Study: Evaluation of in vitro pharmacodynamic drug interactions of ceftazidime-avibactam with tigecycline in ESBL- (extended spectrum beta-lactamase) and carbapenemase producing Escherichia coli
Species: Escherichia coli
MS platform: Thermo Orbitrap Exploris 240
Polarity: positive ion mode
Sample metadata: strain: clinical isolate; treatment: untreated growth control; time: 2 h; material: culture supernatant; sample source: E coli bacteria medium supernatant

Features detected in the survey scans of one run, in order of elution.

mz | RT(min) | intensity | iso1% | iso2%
62.788 | 2.63 | 5.8e5 | - | -
578.365 | 2.65 | 3.5e6 | 34 | -
228.171 | 2.65 | 1.6e6 | - | -
468.245 | 2.65 | 1.0e6 | 35 | -
259.111 | 2.65 | 8.1e5 | - | -
328.240 | 2.65 | 5.5e5 | - | -
643.438 | 2.66 | 3.2e6 | - | -
287.160 | 2.66 | 2.2e6 | 21 | -
328.210 | 2.66 | 1.9e6 | - | -
385.280 | 2.66 | 8.5e5 | 30 | -
498.328 | 2.66 | 8.0e5 | 36 | -
570.349 | 2.66 | 6.6e5 | - | -
677.419 | 2.66 | 6.2e5 | - | -
109.076 | 2.66 | 5.4e5 | - | -
766.506 | 2.68 | 2.7e6 | 44 | 15
199.144 | 2.68 | 2.5e6 | - | -
245.179 | 2.68 | 1.8e6 | - | -
183.113 | 2.68 | 1.7e6 | - | -
87.100 | 2.68 | 7.7e5 | - | -
328.205 | 2.68 | 6.7e5 | - | -
293.113 | 2.69 | 3.5e6 | 14 | -
328.212 | 2.69 | 1.9e6 | - | -
228.417 | 2.69 | 1.0e6 | - | -
798.459 | 2.69 | 5.7e5 | - | -
229.118 | 2.71 | 6.1e6 | 14 | 5
457.229 | 2.71 | 2.3e6 | 24 | -
645.417 | 2.71 | 5.9e5 | - | -
121.076 | 2.72 | 5.5e5 | - | -
329.220 | 2.74 | 2.2e6 | - | -
245.149 | 2.74 | 1.7e6 | 12 | -
644.441 | 2.74 | 1.1e6 | 27 | -
521.224 | 2.74 | 1.0e6 | 35 | -
254.117 | 2.74 | 9.4e5 | - | -
557.373 | 2.74 | 8.5e5 | - | -
169.133 | 2.74 | 8.3e5 | - | -
530.318 | 2.74 | 7.8e5 | - | -
627.370 | 2.74 | 5.6e5 | - | -
82.056 | 2.74 | 5.4e5 | - | -
300.155 | 2.76 | 1.7e6 | - | -
653.386 | 2.76 | 6.9e5 | - | -
576.313 | 2.76 | 5.3e5 | - | -
166.072 | 2.77 | 1.3e6 | - | -
657.443 | 2.77 | 1.1e6 | - | -
180.149 | 2.77 | 7.5e5 | - | -
163.123 | 2.77 | 5.8e5 | - | -
326.171 | 2.79 | 1.5e6 | 24 | -
231.162 | 2.79 | 1.4e6 | - | -
76.039 | 2.79 | 9.0e5 | - | -
253.154 | 2.79 | 5.2e5 | - | -
229.147 | 2.80 | 1.1e6 | - | -
279.160 | 2.80 | 7.8e5 | - | -
280.167 | 2.80 | 6.5e5 | - | -
61.040 | 2.82 | 1.4e6 | - | -
594.385 | 2.82 | 6.1e5 | - | -
360.195 | 2.83 | 5.1e6 | 21 | -
251.159 | 2.83 | 1.8e6 | - | -
390.250 | 2.83 | 5.3e5 | - | -
86.096 | 2.85 | 6.1e6 | - | -
251.143 | 2.85 | 1.5e6 | - | -
247.119 | 2.85 | 1.5e6 | 18 | -
539.318 | 2.85 | 9.9e5 | - | -
578.318 | 2.85 | 9.2e5 | - | -
280.168 | 2.85 | 5.4e5 | - | -
124.039 | 2.86 | 1.2e6 | - | -
749.407 | 2.86 | 9.6e5 | 40 | -
306.108 | 2.88 | 1.9e6 | 28 | -
558.328 | 2.88 | 1.7e6 | 32 | -
156.113 | 2.88 | 1.0e6 | - | -
288.098 | 2.89 | 8.7e5 | - | -
272.139 | 2.92 | 7.8e5 | - | -
702.410 | 2.92 | 5.4e5 | - | -
164.070 | 2.96 | 6.0e5 | - | -
240.102 | 2.97 | 6.1e6 | 19 | -
350.207 | 2.97 | 5.3e6 | 21 | -
378.213 | 2.97 | 1.2e6 | - | -
721.387 | 2.97 | 1.2e6 | 39 | -
741.428 | 2.97 | 9.3e5 | - | -
719.432 | 2.97 | 6.3e5 | 54 | -
408.249 | 2.99 | 6.7e6 | 20 | -
644.376 | 2.99 | 1.9e6 | 34 | -
701.407 | 2.99 | 1.2e6 | - | -
721.449 | 2.99 | 8.9e5 | 48 | -
265.164 | 2.99 | 8.6e5 | - | -
265.145 | 2.99 | 7.3e5 | - | -
132.102 | 3.00 | 5.0e6 | - | -
261.090 | 3.00 | 3.7e6 | 11 | 5
120.081 | 3.00 | 2.8e6 | - | -
493.227 | 3.00 | 6.6e5 | - | -
285.134 | 3.02 | 3.5e6 | - | -
521.173 | 3.02 | 9.4e5 | - | -
245.128 | 3.02 | 8.9e5 | 19 | -
580.370 | 3.02 | 8.8e5 | - | -
735.391 | 3.02 | 7.9e5 | 44 | -
362.211 | 3.02 | 7.7e5 | - | -
658.378 | 3.02 | 7.2e5 | 35 | -
416.215 | 3.02 | 7.0e5 | - | -
358.143 | 3.02 | 5.5e5 | - | -
787.459 | 3.02 | 5.4e5 | - | -
219.149 | 3.02 | 5.3e5 | - | -
85.076 | 3.03 | 1.4e6 | - | -
235.144 | 3.03 | 7.4e5 | - | -
635.412 | 3.03 | 5.2e5 | 37 | -
445.302 | 3.05 | 2.2e6 | 23 | -
622.380 | 3.05 | 2.0e6 | 36 | -
699.391 | 3.05 | 8.8e5 | - | -
624.397 | 3.05 | 6.9e5 | - | -
206.117 | 3.05 | 5.5e5 | - | -
525.270 | 3.06 | 2.4e6 | 36 | -
229.147 | 3.06 | 1.3e6 | - | -
513.267 | 3.06 | 8.3e5 | - | -
265.162 | 3.06 | 6.7e5 | - | -
286.138 | 3.08 | 5.9e5 | - | -
189.102 | 3.08 | 5.9e5 | - | -
556.333 | 3.10 | 1.0e6 | 38 | -
607.380 | 3.10 | 1.0e6 | - | -
128.070 | 3.11 | 6.5e5 | - | -
287.171 | 3.13 | 4.1e6 | 11 | -
132.102 | 3.14 | 4.9e6 | - | -
396.195 | 3.14 | 1.6e6 | 19 | -
342.213 | 3.16 | 1.5e6 | 20 | -
229.160 | 3.16 | 1.2e6 | - | -
227.125 | 3.16 | 6.6e5 | - | -
231.162 | 3.17 | 1.5e6 | - | -
315.210 | 3.17 | 1.1e6 | - | -
429.282 | 3.17 | 1.0e6 | 26 | -
229.162 | 3.20 | 1.4e6 | - | -
229.148 | 3.20 | 1.4e6 | - | -
273.144 | 3.20 | 5.7e5 | - | -
70.065 | 3.22 | 3.2e6 | - | -
415.255 | 3.22 | 1.7e6 | 25 | -
104.053 | 3.22 | 1.1e6 | - | -
362.207 | 3.22 | 5.9e5 | - | -
654.349 | 3.24 | 6.4e5 | - | -
619.344 | 3.28 | 1.0e6 | - | -
118.086 | 3.30 | 2.0e6 | - | -
313.154 | 3.30 | 9.2e5 | 32 | -
305.149 | 3.31 | 1.8e6 | 19 | -
556.370 | 3.33 | 2.7e6 | 28 | -
185.128 | 3.33 | 1.1e6 | - | -
249.090 | 3.33 | 1.1e6 | - | -
487.312 | 3.33 | 9.7e5 | 27 | -
366.178 | 3.33 | 7.8e5 | - | -
84.081 | 3.34 | 9.1e5 | - | -
655.438 | 3.34 | 6.6e5 | 27 | -
346.233 | 3.36 | 2.0e6 | 18 | -
90.055 | 3.36 | 1.9e6 | - | -
227.175 | 3.36 | 1.0e6 | - | -
641.422 | 3.36 | 9.8e5 | - | -
584.322 | 3.36 | 9.2e5 | 33 | -
330.202 | 3.36 | 5.5e5 | - | -
417.216 | 3.38 | 1.0e6 | - | -
298.130 | 3.39 | 1.0e6 | - | -
132.102 | 3.41 | 5.6e6 | - | -
578.354 | 3.42 | 1.6e6 | - | -
414.279 | 3.42 | 6.7e5 | - | -
297.126 | 3.44 | 6.0e6 | - | -
643.438 | 3.44 | 2.6e6 | 41 | -
653.420 | 3.44 | 9.9e5 | 43 | -
459.260 | 3.45 | 3.4e6 | 33 | -
118.086 | 3.47 | 1.7e6 | - | -
445.302 | 3.47 | 1.1e6 | - | -
413.275 | 3.48 | 2.7e6 | - | -
551.338 | 3.48 | 9.4e5 | - | -
148.114 | 3.48 | 5.4e5 | - | -
316.213 | 3.50 | 6.1e5 | - | -
534.422 | 3.52 | 1.2e6 | 26 | -
318.229 | 3.52 | 9.7e5 | - | -
579.358 | 3.52 | 7.0e5 | - | -
317.220 | 3.53 | 9.5e5 | - | -
316.210 | 3.53 | 6.6e5 | - | -
435.354 | 3.53 | 6.2e5 | - | -
631.438 | 3.55 | 6.1e6 | 37 | 8
231.124 | 3.55 | 9.9e5 | - | -
619.474 | 3.55 | 7.3e5 | - | -
714.475 | 3.55 | 5.5e5 | - | -
437.369 | 3.56 | 3.5e6 | 21 | -
550.334 | 3.56 | 3.3e6 | - | -
229.097 | 3.56 | 1.0e6 | - | -
207.207 | 3.56 | 9.6e5 | - | -
542.390 | 3.56 | 9.6e5 | 23 | -
281.098 | 3.56 | 8.2e5 | - | -
364.186 | 3.56 | 7.5e5 | - | -
171.149 | 3.58 | 4.0e6 | 10 | -
547.389 | 3.58 | 3.2e6 | - | -
213.160 | 3.58 | 2.8e6 | - | -
231.216 | 3.58 | 1.1e6 | - | -
245.128 | 3.58 | 1.1e6 | - | -
259.165 | 3.58 | 1.1e6 | - | -
552.350 | 3.58 | 6.7e5 | - | -
617.422 | 3.58 | 5.7e5 | - | -
73.084 | 3.58 | 5.6e5 | - | -
156.077 | 3.58 | 5.4e5 | - | -
121.065 | 3.59 | 1.6e6 | - | -
231.145 | 3.59 | 6.1e5 | - | -
237.126 | 3.59 | 5.3e5 | - | -
651.406 | 3.61 | 2.1e6 | 43 | -
138.091 | 3.61 | 6.7e5 | - | -
302.207 | 3.62 | 2.2e6 | - | -
247.144 | 3.62 | 2.0e6 | 24 | -
219.149 | 3.62 | 1.4e6 | - | -
557.401 | 3.62 | 1.3e6 | 34 | -
231.186 | 3.62 | 1.2e6 | - | -
231.155 | 3.62 | 8.2e5 | - | -
186.168 | 3.62 | 6.8e5 | - | -
231.078 | 3.62 | 5.7e5 | - | -
399.260 | 3.64 | 4.6e6 | 23 | -
130.097 | 3.64 | 4.1e6 | - | -
566.354 | 3.64 | 3.4e6 | - | -
532.370 | 3.64 | 1.3e6 | 29 | -
482.297 | 3.64 | 1.1e6 | - | -
270.182 | 3.64 | 1.0e6 | - | -
231.151 | 3.64 | 9.6e5 | - | -
565.342 | 3.64 | 6.6e5 | - | -
233.170 | 3.64 | 5.4e5 | - | -
72.079 | 3.65 | 3.5e6 | - | -
231.194 | 3.65 | 6.4e5 | - | -
231.200 | 3.65 | 5.5e5 | - | -
497.242 | 3.67 | 1.2e6 | 35 | -
723.391 | 3.67 | 1.0e6 | - | -
231.184 | 3.67 | 9.5e5 | - | -
570.302 | 3.67 | 8.3e5 | - | -
548.391 | 3.67 | 6.1e5 | - | -
530.354 | 3.67 | 5.7e5 | - | -
598.323 | 3.67 | 5.6e5 | - | -
231.164 | 3.69 | 6.9e6 | - | -
338.205 | 3.69 | 2.3e6 | - | -
270.184 | 3.69 | 2.0e6 | - | -
231.217 | 3.69 | 1.8e6 | - | -
354.179 | 3.69 | 1.4e6 | - | -
303.210 | 3.69 | 5.6e5 | - | -
668.445 | 3.69 | 5.5e5 | - | -
232.167 | 3.70 | 6.2e6 | - | -
185.165 | 3.70 | 3.9e6 | - | -
564.338 | 3.70 | 1.9e6 | - | -
270.201 | 3.70 | 1.7e6 | - | -
629.422 | 3.70 | 1.2e6 | - | -
120.081 | 3.70 | 1.2e6 | - | -
567.357 | 3.70 | 1.1e6 | - | -
358.173 | 3.70 | 7.0e5 | - | -
271.189 | 3.72 | 3.4e6 | - | -
585.407 | 3.72 | 1.1e6 | - | -
548.365 | 3.72 | 9.2e5 | 36 | -
461.333 | 3.72 | 8.6e5 | - | -
528.350 | 3.72 | 6.7e5 | - | -
257.186 | 3.72 | 6.2e5 | - | -
461.242 | 3.73 | 3.6e6 | 27 | -
211.144 | 3.73 | 1.7e6 | - | -
342.250 | 3.73 | 9.4e5 | - | -
577.370 | 3.73 | 5.3e5 | - | -
231.162 | 3.75 | 6.6e6 | - | -
112.087 | 3.75 | 3.3e6 | - | -
304.300 | 3.75 | 2.3e6 | - | -
236.116 | 3.75 | 1.0e6 | - | -
522.337 | 3.75 | 6.7e5 | - | -
231.219 | 3.76 | 1.8e6 | - | -
560.328 | 3.76 | 6.4e5 | - | -
73.084 | 3.76 | 5.9e5 | - | -
261.123 | 3.76 | 5.3e5 | - | -
270.185 | 3.78 | 1.7e6 | - | -
87.100 | 3.78 | 1.1e6 | - | -
491.286 | 3.79 | 6.7e6 | 30 | 7
86.095 | 3.79 | 1.1e6 | - | -
200.128 | 3.79 | 1.1e6 | - | -
253.152 | 3.79 | 7.6e5 | - | -
562.380 | 3.79 | 7.5e5 | - | -
385.244 | 3.81 | 3.9e6 | 17 | -
639.419 | 3.81 | 1.1e6 | 37 | -
279.133 | 3.81 | 8.2e5 | - | -
548.318 | 3.81 | 6.2e5 | - | -
493.229 | 3.82 | 2.1e6 | 24 | -
270.203 | 3.82 | 1.1e6 | - | -
232.181 | 3.82 | 5.4e5 | - | -
231.124 | 3.86 | 9.6e5 | - | -
69.070 | 3.86 | 5.4e5 | - | -
221.092 | 3.87 | 4.5e6 | 14 | -
627.407 | 3.87 | 1.5e6 | 40 | -
196.097 | 3.87 | 7.4e5 | - | -
305.303 | 3.87 | 6.5e5 | - | -
209.128 | 3.87 | 6.2e5 | - | -
613.391 | 3.87 | 5.7e5 | - | -
352.163 | 3.87 | 5.6e5 | - | -
160.133 | 3.89 | 2.8e6 | - | -
120.081 | 3.89 | 1.4e6 | - | -
259.129 | 3.90 | 5.5e5 | - | -
271.176 | 3.92 | 1.0e6 | - | -
639.405 | 3.95 | 5.9e5 | - | -
426.202 | 3.97 | 1.6e6 | - | -
779.512 | 3.97 | 7.7e5 | - | -
131.118 | 3.98 | 2.7e6 | - | -
221.103 | 3.98 | 8.3e5 | - | -
120.081 | 4.00 | 2.0e6 | - | -
542.354 | 4.00 | 1.9e6 | 40 | -
348.195 | 4.00 | 1.1e6 | - | -
442.266 | 4.01 | 1.8e6 | - | -
229.201 | 4.01 | 8.7e5 | - | -
512.334 | 4.03 | 6.0e5 | - | -
106.050 | 4.03 | 5.6e5 | - | -
380.218 | 4.03 | 5.2e5 | - | -
532.310 | 4.04 | 1.2e6 | 32 | -
576.341 | 4.06 | 1.2e6 | 42 | -
229.169 | 4.07 | 6.0e5 | - | -
84.081 | 4.07 | 5.6e5 | - | -
340.169 | 4.07 | 5.3e5 | - | -
120.081 | 4.09 | 2.5e6 | - | -
738.475 | 4.12 | 2.9e6 | 39 | -
548.284 | 4.12 | 9.3e5 | 33 | -
454.265 | 4.13 | 6.4e5 | - | -
265.145 | 4.13 | 5.5e5 | - | -
74.060 | 4.13 | 5.2e5 | - | -
70.065 | 4.15 | 7.0e6 | 5 | -
431.229 | 4.17 | 5.6e5 | - | -
392.193 | 4.17 | 5.4e5 | - | -
127.123 | 4.17 | 5.3e5 | - | -
339.166 | 4.18 | 3.2e6 | - | -
132.105 | 4.18 | 5.2e5 | - | -
751.506 | 4.20 | 1.7e6 | 39 | -
554.354 | 4.23 | 7.3e5 | - | -
72.081 | 4.24 | 2.7e6 | - | -
361.195 | 4.24 | 2.0e6 | - | -
229.173 | 4.24 | 1.2e6 | - | -
229.133 | 4.24 | 1.1e6 | - | -
635.412 | 4.26 | 4.6e6 | 40 | 10
229.108 | 4.26 | 3.0e6 | 14 | -
251.136 | 4.26 | 2.3e6 | - | -
583.392 | 4.26 | 1.4e6 | 37 | -
416.215 | 4.26 | 1.1e6 | - | -
656.365 | 4.26 | 1.0e6 | 48 | -
587.387 | 4.27 | 1.5e6 | - | -
467.297 | 4.27 | 9.0e5 | - | -
267.110 | 4.27 | 7.5e5 | - | -
228.419 | 4.27 | 7.2e5 | - | -
588.359 | 4.27 | 6.9e5 | - | -
273.155 | 4.27 | 5.4e5 | - | -
669.396 | 4.29 | 9.0e5 | - | -
74.071 | 4.30 | 4.3e6 | - | -
229.202 | 4.30 | 3.5e6 | 13 | -
432.189 | 4.30 | 9.7e5 | 40 | -
232.162 | 4.32 | 9.3e5 | - | -
543.360 | 4.32 | 9.0e5 | - | -
588.390 | 4.32 | 5.3e5 | - | -
562.326 | 4.35 | 9.1e5 | - | -
539.318 | 4.37 | 6.6e6 | 30 | -
229.106 | 4.37 | 3.3e6 | - | -
457.302 | 4.37 | 3.3e6 | 30 | -
229.200 | 4.37 | 3.2e6 | 14 | -
229.166 | 4.37 | 2.7e6 | - | -
183.149 | 4.37 | 2.0e6 | - | -
742.469 | 4.37 | 1.8e6 | - | -
578.321 | 4.37 | 1.3e6 | 30 | -
607.380 | 4.37 | 9.4e5 | - | -
611.375 | 4.37 | 6.2e5 | - | -
558.313 | 4.37 | 6.1e5 | - | -
561.300 | 4.37 | 6.1e5 | - | -
229.145 | 4.38 | 6.0e6 | 9 | -
699.447 | 4.38 | 1.1e6 | - | -
229.188 | 4.38 | 8.0e5 | - | -
122.081 | 4.40 | 7.0e6 | 7 | -
515.326 | 4.40 | 6.1e6 | - | -
270.192 | 4.40 | 2.2e6 | - | -
544.370 | 4.40 | 1.1e6 | - | -
620.364 | 4.40 | 6.5e5 | - | -
334.179 | 4.41 | 1.2e6 | - | -
346.233 | 4.41 | 6.8e5 | - | -
229.106 | 4.43 | 2.6e6 | - | -
698.444 | 4.43 | 2.4e6 | - | -
181.097 | 4.43 | 1.1e6 | - | -
536.305 | 4.43 | 9.9e5 | - | -
743.473 | 4.43 | 8.5e5 | - | -
472.303 | 4.43 | 6.4e5 | - | -
244.193 | 4.43 | 6.3e5 | - | -
711.475 | 4.44 | 1.3e6 | - | -
755.501 | 4.46 | 1.6e6 | 43 | -
552.278 | 4.46 | 1.0e6 | - | -
242.178 | 4.46 | 1.0e6 | - | -
229.200 | 4.48 | 1.6e6 | - | -
225.160 | 4.49 | 3.7e6 | 15 | -
221.092 | 4.49 | 1.6e6 | - | -
358.208 | 4.49 | 1.3e6 | - | -
212.074 | 4.49 | 1.3e6 | - | -
243.183 | 4.49 | 1.2e6 | - | -
132.099 | 4.49 | 9.9e5 | - | -
701.443 | 4.49 | 8.8e5 | - | -
712.478 | 4.49 | 5.8e5 | - | -
473.296 | 4.51 | 3.6e6 | 24 | -
417.216 | 4.51 | 2.1e6 | 20 | -
516.329 | 4.51 | 9.6e5 | - | -
228.418 | 4.51 | 8.2e5 | - | -
492.279 | 4.51 | 6.6e5 | - | -
297.155 | 4.51 | 5.6e5 | - | -
214.086 | 4.52 | 1.8e6 | 19 | -
158.096 | 4.52 | 1.6e6 | - | -
508.252 | 4.52 | 8.4e5 | - | -
714.474 | 4.52 | 8.0e5 | - | -
633.396 | 4.52 | 5.8e5 | - | -
72.081 | 4.54 | 1.9e6 | - | -
559.380 | 4.54 | 9.0e5 | - | -
399.271 | 4.54 | 6.3e5 | - | -
663.428 | 4.55 | 2.0e6 | 40 | -
173.139 | 4.55 | 6.1e5 | - | -
201.123 | 4.57 | 4.1e6 | 11 | -
